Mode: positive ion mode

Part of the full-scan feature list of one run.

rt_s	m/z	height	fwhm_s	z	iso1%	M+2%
6	135.957	1.0e1	3	-	-	-
7	158.008	1.9e1	10	-	-	-
9	145.939	2.4e1	5	-	-	-
10	142.965	1.0e1	4	-	-	-
11	139.030	9.1e0	7	-	-	-
12	128.956	4.8e1	17	-	-	-
12	159.969	1.1e1	5	-	-	-
12	107.956	8.8e0	3	-	-	-
13	135.950	1.1e1	3	-	-	-
13	186.960	3.0e1	4	-	-	-
14	111.029	8.4e0	4	-	-	-
15	143.966	2.5e1	6	-	-	-
15	158.003	1.9e1	2	-	-	-
15	142.964	1.3e1	12	-	-	-
15	102.015	9.1e0	5	-	-	-
16	117.938	2.3e1	12	-	-	-
16	145.935	2.3e1	7	-	-	-
17	139.968	1.5e1	4	-	-	-
22	114.969	1.3e1	12	-	-	-
26	195.915	8.1e0	4	-	-	-
26	158.008	1.6e1	11	-	-	-
28	186.959	2.6e1	7	-	-	-
28	159.970	9.1e0	4	-	-	-
29	145.934	2.3e1	10	-	-	-
30	186.963	2.6e1	4	-	-	-
30	118.947	1.2e1	4	-	-	-
32	145.940	3.0e1	3	-	-	-
32	128.954	3.5e1	5	-	-	-
33	117.938	2.3e1	8	-	-	-
33	107.956	1.4e1	4	-	-	-
37	130.974	3.4e1	8	-	-	-
37	112.959	1.0e1	5	-	-	-
38	128.956	4.1e1	14	-	-	-
38	186.960	2.5e1	9	-	-	-
38	139.968	1.3e1	3	-	-	-
38	158.001	1.3e1	7	-	-	-
39	118.943	1.1e1	5	-	-	-
40	143.968	1.4e1	3	-	-	-
40	135.950	1.3e1	5	-	-	-
41	146.169	3.3e1	4	-	-	-
42	524.906	4.3e1	3	-	-	-
42	100.027	4.2e1	5	-	-	-
42	123.045	3.1e1	4	-	-	-
42	497.921	1.9e1	3	-	-	-
42	244.956	1.5e1	4	-	-	-
42	102.025	8.8e0	4	-	-	-
43	215.920	5.1e1	3	-	-	-
43	270.957	4.8e1	3	-	-	-
43	526.908	4.5e1	3	-	-	-
43	412.933	4.4e1	4	-	-	-
43	232.934	2.8e1	4	-	-	-
43	285.903	2.6e1	4	-	-	-
43	115.993	2.6e1	3	-	-	-
43	110.267	2.1e1	2	-	-	-
43	482.855	1.9e1	4	-	-	-
43	245.873	1.7e1	4	-	-	-
43	105.007	3.1e1	4	-	-	-
43	133.003	2.5e1	4	-	-	-
43	116.988	2.4e1	3	-	-	-
43	556.881	1.8e1	4	-	-	-
43	753.881	8.1e0	4	-	-	-
44	152.041	2.7e1	3	-	-	-
44	272.947	2.0e1	3	-	-	-
44	113.018	1.1e1	5	-	-	-
46	258.906	4.9e1	2	-	-	-
46	1133.500	3.8e1	2	-	-	-
46	973.578	3.8e1	3	-	-	-
47	1368.403	4.6e1	4	-	-	-
47	1520.348	4.5e1	3	-	-	-
47	1251.453	3.2e1	2	-	-	-
48	1172.482	5.0e1	2	-	-	-
48	782.649	4.1e1	2	-	-	-
48	1452.348	3.6e1	2	-	-	-
51	120.069	3.9e1	4	-	-	-
51	131.058	4.2e1	4	-	-	-
51	294.141	1.6e1	3	-	-	-
51	580.966	8.1e0	5	-	-	-
52	118.089	4.2e1	3	-	-	-
52	169.062	1.1e1	3	-	-	-
53	285.022	2.8e1	4	-	-	-
53	202.955	1.7e1	4	-	-	-
53	130.973	9.1e0	5	-	-	-
55	161.098	4.0e1	3	-	-	-
55	134.052	3.2e1	4	-	-	-
56	503.212	4.5e1	3	-	-	-
56	1125.334	4.4e1	3	-	-	-
56	106.055	2.1e1	4	-	-	-
56	677.191	4.5e1	2	-	-	-
56	1055.828	1.7e1	4	-	-	-
57	1054.322	5.2e1	3	-	-	-
57	900.217	5.0e1	2	-	-	-
57	884.261	4.5e1	3	-	-	-
57	1049.327	4.4e1	3	-	-	-
57	696.222	3.9e1	3	-	-	-
57	112.054	3.6e1	2	-	-	-
57	259.088	3.6e1	4	-	-	-
57	204.095	3.0e1	4	-	-	-
57	115.040	3.0e1	4	-	-	-
57	696.733	2.8e1	3	-	-	-
57	223.068	2.0e1	4	-	-	-
57	177.068	1.5e1	3	-	-	-
57	1080.289	4.9e1	3	-	-	-
57	152.062	3.9e1	3	-	-	-
57	955.233	1.3e1	4	-	-	-
58	414.059	4.6e1	4	-	-	-
58	146.096	4.1e1	3	-	-	-
58	542.142	4.1e1	3	-	-	-
58	370.083	3.0e1	3	-	-	-
58	1178.271	2.1e1	5	-	-	-
58	837.143	5.1e1	6	-	-	-
58	836.142	4.8e1	6	-	-	-
58	776.124	4.1e1	4	-	-	-
58	397.054	3.2e1	7	-	-	-
58	1139.240	1.4e1	4	-	-	-
59	577.104	3.1e1	4	-	-	-
59	503.223	2.5e1	3	-	-	-
59	499.124	2.5e1	4	-	-	-
59	553.061	2.4e1	4	-	-	-
59	805.173	1.4e1	5	-	-	-
59	104.072	9.2e0	4	-	-	-
59	797.136	2.6e1	4	-	-	-
59	533.061	2.5e1	5	-	-	-
59	1201.271	1.7e1	4	-	-	-
60	531.077	3.6e1	8	-	-	-
60	674.101	1.0e1	4	-	-	-
60	157.016	3.8e1	11	-	-	-
60	210.944	1.6e1	3	-	-	-
60	285.924	1.1e1	3	-	-	-
61	106.054	9.1e0	4	-	-	-
61	116.041	8.2e0	4	-	-	-
61	433.020	2.3e1	5	-	-	-
62	141.963	1.5e1	6	-	-	-
63	120.066	1.0e1	3	-	-	-
63	248.054	9.1e0	4	-	-	-
64	275.995	3.6e1	5	-	-	-
64	397.041	2.3e1	4	-	-	-
64	349.995	1.1e1	3	-	-	-
64	393.994	2.5e1	3	-	-	-
65	147.077	1.8e1	8	-	-	-
65	325.055	1.7e1	4	-	-	-
65	395.003	1.2e1	5	-	-	-
65	128.038	9.4e0	4	-	-	-
65	261.055	2.9e1	3	-	-	-
66	286.927	2.2e1	6	-	-	-
66	231.976	1.9e1	5	-	-	-
66	305.998	1.1e1	4	-	-	-
67	321.968	4.3e1	4	-	-	-
67	127.044	2.9e1	3	-	-	-
67	393.988	2.6e1	5	-	-	-
67	115.040	2.3e1	5	-	-	-
67	141.966	3.1e1	3	-	-	-
68	495.033	1.2e1	4	-	-	-
68	127.041	2.4e1	5	-	-	-
69	382.091	4.5e1	3	-	-	-
69	325.047	3.5e1	2	-	-	-
69	157.019	3.2e1	4	-	-	-
70	189.052	1.2e1	4	-	-	-
71	241.984	9.1e0	3	-	-	-
72	148.064	2.7e1	8	-	-	-
72	247.050	3.1e1	7	-	-	-
72	159.963	8.1e0	4	-	-	-
73	143.036	8.1e0	10	-	-	-
75	277.108	2.9e1	4	-	-	-
75	114.974	1.3e1	8	-	-	-
75	174.079	9.3e0	5	-	-	-
76	152.061	3.6e1	4	-	-	-
76	275.997	2.4e1	10	-	-	-
77	113.970	2.5e1	7	-	-	-
78	115.044	1.9e1	8	-	-	-
78	273.985	1.3e1	3	-	-	-
78	130.089	3.7e1	4	-	-	-
78	112.054	2.3e1	3	-	-	-
79	161.097	4.9e1	3	-	-	-
79	382.095	1.0e1	3	-	-	-
79	117.939	1.5e1	5	-	-	-
79	114.968	8.6e0	3	-	-	-
80	277.039	3.1e1	5	-	-	-
80	189.042	1.8e1	5	-	-	-
80	124.041	1.4e1	3	-	-	-
80	396.046	1.1e1	4	-	-	-
80	111.031	1.0e1	4	-	-	-
81	130.968	2.2e1	4	-	-	-
81	322.592	9.1e0	8	-	-	-
82	259.973	9.1e0	3	-	-	-
82	113.966	2.6e1	20	-	-	-
83	306.006	8.3e0	6	-	-	-
83	263.021	2.0e1	3	-	-	-
84	261.067	2.0e1	4	-	-	-
84	186.967	8.1e0	5	-	-	-
86	104.056	2.8e1	6	-	-	-
86	145.938	1.5e1	5	-	-	-
87	277.041	2.0e1	4	-	-	-
88	143.967	1.5e1	3	-	-	-
88	137.050	1.3e1	5	-	-	-
89	227.021	3.4e1	3	-	-	-
89	125.027	3.2e1	3	-	-	-
89	123.012	9.6e0	2	-	-	-
89	673.187	3.8e1	3	-	-	-
89	141.020	3.3e1	3	-	-	-
89	143.039	3.0e1	5	-	-	-
89	113.025	2.5e1	5	-	-	-
89	485.032	9.1e0	4	-	-	-
90	440.988	4.7e1	4	-	-	-
90	201.965	3.7e1	4	-	-	-
90	175.029	3.0e1	3	-	-	-
90	147.034	2.8e1	4	-	-	-
90	189.130	2.2e1	3	-	-	-
90	449.985	2.1e1	5	-	-	-
90	643.177	1.6e1	4	-	-	-
90	364.059	1.5e1	3	-	-	-
90	435.974	9.1e0	4	-	-	-
90	433.984	9.1e0	5	-	-	-
90	157.020	4.7e1	4	-	-	-
90	215.021	4.7e1	4	-	-	-
90	263.958	4.2e1	3	-	-	-
90	230.997	3.3e1	3	-	-	-
90	322.590	3.0e1	4	-	-	-
90	332.141	1.3e1	4	-	-	-
91	229.162	4.7e1	4	1	17	-
91	287.981	3.5e1	5	-	-	-
91	248.038	2.7e1	4	-	-	-
91	391.986	2.1e1	3	-	-	-
91	187.116	1.6e1	6	-	-	-
92	348.077	3.7e1	3	-	-	-
92	346.132	1.5e1	3	-	-	-
92	514.136	1.2e1	7	-	-	-
92	158.012	1.2e1	11	-	-	-
93	113.968	3.4e1	13	-	-	-
93	166.074	8.1e0	3	-	-	-
94	114.976	1.3e1	5	-	-	-
95	170.086	2.0e1	7	-	-	-
95	130.054	5.2e1	6	-	-	-
95	256.133	1.7e1	5	-	-	-
95	202.957	1.5e1	7	-	-	-
95	152.072	1.4e1	3	-	-	-
95	111.011	1.0e1	5	-	-	-
97	148.061	8.5e0	5	-	-	-
98	211.973	2.7e1	5	-	-	-
98	228.974	5.0e1	3	-	-	-
100	158.008	1.4e1	5	-	-	-
101	121.067	1.6e1	4	-	-	-
101	538.147	1.2e1	2	-	-	-
101	128.955	4.0e1	11	-	-	-
101	148.066	9.1e0	6	-	-	-
102	139.029	1.1e1	5	-	-	-
103	182.086	1.8e1	7	-	-	-
103	124.052	1.7e1	8	-	-	-
103	114.977	1.0e1	4	-	-	-
104	166.063	2.4e1	5	-	-	-
104	135.948	1.3e1	3	-	-	-
104	643.182	2.3e1	5	-	-	-
104	117.938	1.6e1	10	-	-	-
105	113.964	2.6e1	6	-	-	-
105	145.932	2.0e1	6	-	-	-
106	143.966	1.8e1	9	-	-	-
107	330.072	2.2e1	4	-	-	-
107	118.943	8.4e0	4	-	-	-
108	172.062	8.1e0	6	-	-	-
109	514.136	5.1e1	3	-	-	-
109	323.088	2.8e1	9	2	25	-
109	644.185	1.7e1	2	-	-	-
109	186.959	1.5e1	8	-	-	-
109	148.061	1.1e1	6	-	-	-
110	114.054	1.1e1	5	-	-	-
110	117.942	1.0e1	5	-	-	-
110	290.577	1.0e1	3	-	-	-
110	297.108	1.1e1	4	-	-	-
111	344.006	1.6e1	3	-	-	-
112	229.160	3.9e1	6	-	-	-
112	114.971	1.2e1	5	-	-	-
112	668.084	1.2e1	5	-	-	-
113	298.571	4.1e1	4	2	40	-
113	242.562	1.0e1	3	-	-	-
113	764.053	8.1e0	5	-	-	-
113	217.957	3.5e1	4	-	-	-
113	269.167	2.9e1	3	-	-	-
113	119.050	2.3e1	4	-	-	-
113	539.125	1.5e1	6	-	-	-
113	334.043	1.4e1	3	-	-	-
113	328.153	1.3e1	3	-	-	-
113	323.092	9.1e0	5	-	-	-
113	219.056	9.1e0	4	-	-	-
114	189.961	3.6e1	4	-	-	-
115	112.967	8.1e0	6	-	-	-
115	182.971	8.1e0	4	-	-	-
115	142.052	2.7e1	3	-	-	-
115	117.937	1.4e1	2	-	-	-
116	169.018	2.2e1	3	-	-	-
117	114.975	1.4e1	6	-	-	-
117	241.162	2.2e1	4	-	-	-
119	121.067	3.0e1	4	-	-	-
119	484.122	1.2e1	3	-	-	-
121	158.007	2.1e1	7	-	-	-
121	143.967	1.4e1	4	-	-	-
121	308.091	1.2e1	8	-	-	-
121	100.512	1.1e1	4	-	-	-
121	241.157	2.1e1	5	-	-	-
121	115.972	1.0e1	3	-	-	-
122	116.073	1.9e1	3	-	-	-
122	275.999	1.1e1	4	-	-	-
122	139.990	9.1e0	4	-	-	-
123	133.111	4.2e1	2	-	-	-
123	288.204	1.3e1	4	-	-	-
123	112.964	9.1e0	5	-	-	-
123	322.085	1.5e1	4	-	-	-
124	186.077	9.8e0	4	-	-	-
125	112.956	1.1e1	4	-	-	-
125	229.159	1.6e1	4	-	-	-
125	145.936	1.4e1	9	-	-	-
126	113.968	4.4e1	22	-	-	-
126	261.148	2.5e1	3	-	-	-
126	143.961	1.2e1	4	-	-	-
127	158.007	1.9e1	5	-	-	-
127	241.159	1.6e1	7	-	-	-
127	355.067	8.1e0	4	-	-	-
128	112.960	9.1e0	6	-	-	-
128	322.091	1.6e1	3	-	-	-
130	123.048	9.1e0	3	-	-	-
130	102.015	1.1e1	9	-	-	-
132	115.972	9.3e0	4	-	-	-
132	128.955	4.5e1	21	-	-	-
132	186.961	2.8e1	17	-	-	-
133	117.939	1.1e1	12	-	-	-
133	100.511	8.1e0	6	-	-	-
135	111.990	1.1e1	7	-	-	-
135	137.068	8.1e0	4	-	-	-
135	145.933	1.5e1	7	-	-	-
136	161.085	1.0e1	3	-	-	-
137	130.971	4.6e1	39	-	-	-
137	158.008	2.6e1	6	-	-	-
137	179.084	9.1e0	3	-	-	-
138	111.026	2.1e1	11	-	-	-
140	112.959	8.4e0	3	-	-	-
141	114.971	1.4e1	10	-	-	-
142	322.093	1.0e1	4	-	-	-
142	145.933	1.6e1	6	-	-	-
143	115.970	1.2e1	5	-	-	-
145	158.008	2.4e1	14	-	-	-
146	117.940	8.1e0	6	-	-	-
148	159.971	8.1e0	4	-	-	-
149	111.025	1.5e1	5	-	-	-
149	115.966	1.2e1	12	-	-	-
149	102.016	1.0e1	6	-	-	-
150	116.077	8.6e0	3	-	-	-
150	112.971	8.1e0	4	-	-	-
151	112.963	1.4e1	11	-	-	-
151	128.955	4.8e1	53	-	-	-
153	131.053	2.9e1	3	-	-	-
154	434.160	1.5e1	3	-	-	-
155	182.966	9.4e0	4	-	-	-
156	158.009	2.3e1	3	-	-	-
156	137.063	9.4e0	3	-	-	-
157	368.107	1.9e1	3	-	-	-
159	130.012	1.1e1	8	-	-	-
159	203.141	1.9e1	2	-	-	-
159	112.019	1.2e1	6	-	-	-
160	139.029	1.0e1	8	-	-	-
160	102.016	9.1e0	5	-	-	-
161	115.965	9.1e0	7	-	-	-
162	182.975	9.1e0	5	-	-	-
162	186.961	2.8e1	12	-	-	-
163	404.157	5.0e1	3	-	-	-
163	308.099	3.6e1	4	-	-	-
163	145.935	1.3e1	5	-	-	-
163	117.938	9.2e0	6	-	-	-
164	100.510	8.1e0	12	-	-	-
164	130.016	1.1e1	5	-	-	-
164	173.126	8.1e0	4	-	-	-
165	143.968	9.1e0	4	-	-	-
166	171.034	8.1e0	3	-	-	-
167	259.047	2.3e1	4	-	-	-
170	159.968	1.2e1	7	-	-	-
170	139.027	9.1e0	9	-	-	-
170	182.971	8.7e0	5	-	-	-
171	129.042	9.1e0	3	-	-	-
172	259.049	2.9e1	4	-	-	-
172	111.989	1.2e1	6	-	-	-
172	132.106	1.2e1	2	-	-	-
174	115.968	1.0e1	4	-	-	-
174	231.180	3.2e1	4	-	-	-
174	145.935	1.3e1	2	-	-	-
176	115.972	9.2e0	3	-	-	-
176	158.008	2.5e1	13	-	-	-
176	143.964	1.3e1	4	-	-	-
177	102.012	1.1e1	4	-	-	-
179	156.973	1.4e1	4	-	-	-
180	145.935	1.5e1	4	-	-	-
181	114.972	1.6e1	9	-	-	-
181	130.011	1.6e1	4	-	-	-
181	115.967	1.3e1	4	-	-	-
182	236.951	1.0e1	5	-	-	-
182	186.962	3.0e1	14	-	-	-
182	158.008	2.7e1	5	-	-	-
184	139.028	1.0e1	8	-	-	-
184	143.960	1.0e1	6	-	-	-
185	141.964	3.8e1	13	-	-	-
185	145.940	1.1e1	5	-	-	-
185	115.971	1.3e1	5	-	-	-
187	159.971	1.0e1	3	-	-	-
188	229.162	3.8e1	7	-	-	-
